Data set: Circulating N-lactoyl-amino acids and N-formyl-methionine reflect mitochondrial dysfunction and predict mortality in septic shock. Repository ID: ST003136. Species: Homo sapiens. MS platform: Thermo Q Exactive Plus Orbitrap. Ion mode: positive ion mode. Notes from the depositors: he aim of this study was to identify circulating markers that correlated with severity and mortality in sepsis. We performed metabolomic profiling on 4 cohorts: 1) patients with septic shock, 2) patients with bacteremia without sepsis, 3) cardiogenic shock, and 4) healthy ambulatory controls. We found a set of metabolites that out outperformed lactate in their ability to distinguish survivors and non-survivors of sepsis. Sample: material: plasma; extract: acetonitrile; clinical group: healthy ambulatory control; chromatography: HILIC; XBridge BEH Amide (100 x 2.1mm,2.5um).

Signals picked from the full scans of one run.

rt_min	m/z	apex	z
3.67	152.034	1.6e5	-
3.67	289.041	1.5e5	-
3.67	232.043	1.4e5	-
3.67	147.076	1.3e5	-
3.67	337.051	1.2e5	-
3.67	662.060	1.1e5	-
3.67	452.045	1.1e5	-
3.67	247.108	1.1e5	-
3.67	141.066	9.0e4	-
3.67	136.076	8.3e4	-
3.67	234.040	7.2e4	-
3.67	311.548	6.9e4	-
3.67	207.113	6.7e4	-
3.67	171.076	5.2e4	-
3.67	552.559	4.9e4	-
3.67	71.037	4.4e4	-
3.67	819.072	4.4e4	-
3.67	313.545	4.4e4	-
3.67	310.549	4.1e4	-
3.67	649.323	3.9e4	-
3.67	140.045	3.8e4	-
3.69	100.051	8.0e5	-
3.69	144.066	5.4e5	1
3.69	190.098	5.1e5	-
3.69	127.050	4.5e5	1
3.69	304.129	3.6e5	-
3.69	159.076	2.0e5	-
3.69	192.065	1.8e5	-
3.69	256.154	1.6e5	-
3.69	128.045	1.2e5	-
3.69	98.060	1.2e5	-
3.69	205.064	1.1e5	-
3.69	113.107	9.5e4	-
3.69	88.063	7.5e4	-
3.69	454.207	7.1e4	-
3.69	90.055	7.0e4	-
3.69	319.129	6.9e4	-
3.69	496.163	6.3e4	-
3.69	118.050	6.1e4	-
3.69	271.227	5.9e4	-
3.69	145.061	5.7e4	-
3.69	180.065	5.3e4	-
3.69	191.081	4.8e4	-
3.69	194.070	4.5e4	-
3.69	154.061	4.3e4	-
3.69	153.066	4.0e4	-
3.69	105.034	3.8e4	-
3.69	113.046	3.6e4	-
3.71	151.039	6.2e5	-
3.71	239.091	5.6e5	-
3.71	74.096	5.5e5	-
3.71	181.072	4.6e5	1
3.71	395.170	4.2e5	1
3.71	377.159	3.7e5	1
3.71	203.049	3.7e5	-
3.71	226.071	3.6e5	-
3.71	217.107	2.8e5	-
3.71	243.134	2.4e5	1
3.71	155.056	2.4e5	-
3.71	76.039	2.2e5	-
3.71	142.123	2.1e5	-
3.71	198.062	1.9e5	-
3.71	292.158	1.5e5	-
3.71	152.071	1.4e5	-
3.71	146.081	1.4e5	-
3.71	160.097	1.4e5	-
3.71	157.072	1.3e5	-
3.71	182.081	1.3e5	-
3.71	127.075	1.2e5	-
3.71	391.175	1.1e5	-
3.71	373.164	1.0e5	-
3.71	173.081	1.0e5	-
3.71	153.091	1.0e5	-
3.71	235.118	9.4e4	-
3.71	166.086	8.7e4	-
3.71	224.092	8.6e4	-
3.71	426.212	8.2e4	-
3.71	167.070	8.2e4	-
3.71	209.081	8.1e4	-
3.71	126.022	8.0e4	-
3.71	257.102	8.0e4	-
3.71	155.070	6.7e4	-
3.71	157.061	6.0e4	-
3.71	183.065	5.9e4	-
3.71	93.065	5.6e4	-
3.71	132.066	5.6e4	-
3.71	596.250	5.5e4	-
3.71	252.144	5.3e4	-
3.71	471.176	5.1e4	-
3.71	95.024	4.7e4	-
3.71	171.102	4.6e4	-
3.71	359.149	4.2e4	-
3.71	81.070	4.2e4	-
3.71	95.086	4.2e4	-
3.71	156.102	4.2e4	-
3.71	167.107	4.1e4	-
3.71	194.081	3.7e4	-
3.73	169.061	9.5e5	-
3.73	199.083	5.0e5	1
3.73	255.098	4.0e5	-
3.73	188.128	3.7e5	-
3.73	182.048	3.2e5	-
3.73	153.041	2.3e5	-
3.73	272.186	1.3e5	-
3.73	168.066	9.8e4	-
3.73	186.076	7.6e4	-
3.73	143.070	7.3e4	-
3.73	141.102	6.2e4	-
3.73	137.060	5.7e4	-
3.73	246.124	5.4e4	-
3.73	113.060	4.8e4	-
3.73	266.114	4.7e4	-
3.73	190.144	4.3e4	-
3.73	390.139	4.0e4	-
3.73	452.191	4.0e4	-
3.73	109.101	3.6e4	-
3.75	648.159	1.2e5	-
3.75	238.107	1.1e5	-
3.75	123.055	5.4e4	-
3.75	140.034	3.9e4	-
3.78	196.061	1.1e6	1
3.78	466.316	5.0e5	1
3.78	85.028	2.1e5	-
3.78	430.295	2.0e5	-
3.78	361.166	1.9e5	1
3.78	448.306	1.8e5	-
3.78	139.050	1.4e5	-
3.78	483.343	1.4e5	-
3.78	175.071	1.3e5	-
3.78	412.284	8.7e4	-
3.78	126.055	8.6e4	-
3.78	344.139	8.5e4	-
3.78	102.066	7.2e4	-
3.78	230.103	7.0e4	-
3.78	97.076	4.6e4	-
3.78	122.024	4.0e4	-
3.80	254.220	4.3e5	-
3.80	150.113	2.8e5	-
3.80	301.118	2.2e5	1
3.80	633.255	1.7e5	1
3.80	256.224	1.5e5	-
3.80	184.060	1.3e5	-
3.80	210.076	1.1e5	-
3.80	285.124	8.8e4	-
3.80	270.155	7.9e4	-
3.80	187.097	7.8e4	-
3.80	317.056	7.4e4	-
3.80	425.180	6.4e4	-
3.80	166.050	5.3e4	-
3.80	253.128	4.5e4	-
3.80	275.095	3.7e4	-
3.82	180.102	4.6e5	1
3.82	649.333	1.7e5	-
3.82	562.249	1.3e5	1
3.82	266.106	5.1e4	-
3.82	393.223	5.0e4	-
3.82	189.069	4.5e4	-
3.82	528.280	4.3e4	-
3.82	175.108	4.2e4	-
3.82	202.050	4.0e4	-
3.84	146.118	8.3e5	1
3.84	100.112	5.3e5	1
3.84	299.139	4.8e5	1
3.84	100.022	3.2e5	-
3.84	108.081	2.9e5	-
3.84	112.039	1.5e5	-
3.84	450.176	1.4e5	-
3.84	408.180	9.4e4	-
3.84	277.209	8.2e4	-
3.84	176.074	7.1e4	-
3.84	364.142	5.1e4	-
3.84	243.070	5.1e4	-
3.84	239.106	4.9e4	-
3.84	147.027	4.1e4	-
3.84	290.106	3.8e4	-
3.84	284.116	3.8e4	-
3.84	226.107	3.7e4	-
3.86	137.046	5.6e5	-
3.86	300.057	5.1e5	-
3.86	82.945	3.7e5	-
3.86	206.118	3.0e5	1
3.86	96.922	2.8e5	-
3.86	266.139	2.7e5	1
3.86	104.071	2.7e5	-
3.86	337.142	2.6e5	-
3.86	244.066	2.6e5	-
3.86	162.055	2.1e5	-
3.86	99.055	1.8e5	-
3.86	203.082	1.5e5	-
3.86	298.115	1.5e5	-
3.86	269.088	1.4e5	-
3.86	196.865	1.4e5	-
3.86	302.196	1.4e5	-
3.86	198.862	1.4e5	-
3.86	89.035	1.3e5	-
3.86	316.087	1.2e5	-
3.86	179.037	1.2e5	-
3.86	138.907	1.2e5	-
3.86	256.821	1.1e5	-
3.86	343.006	9.9e4	-
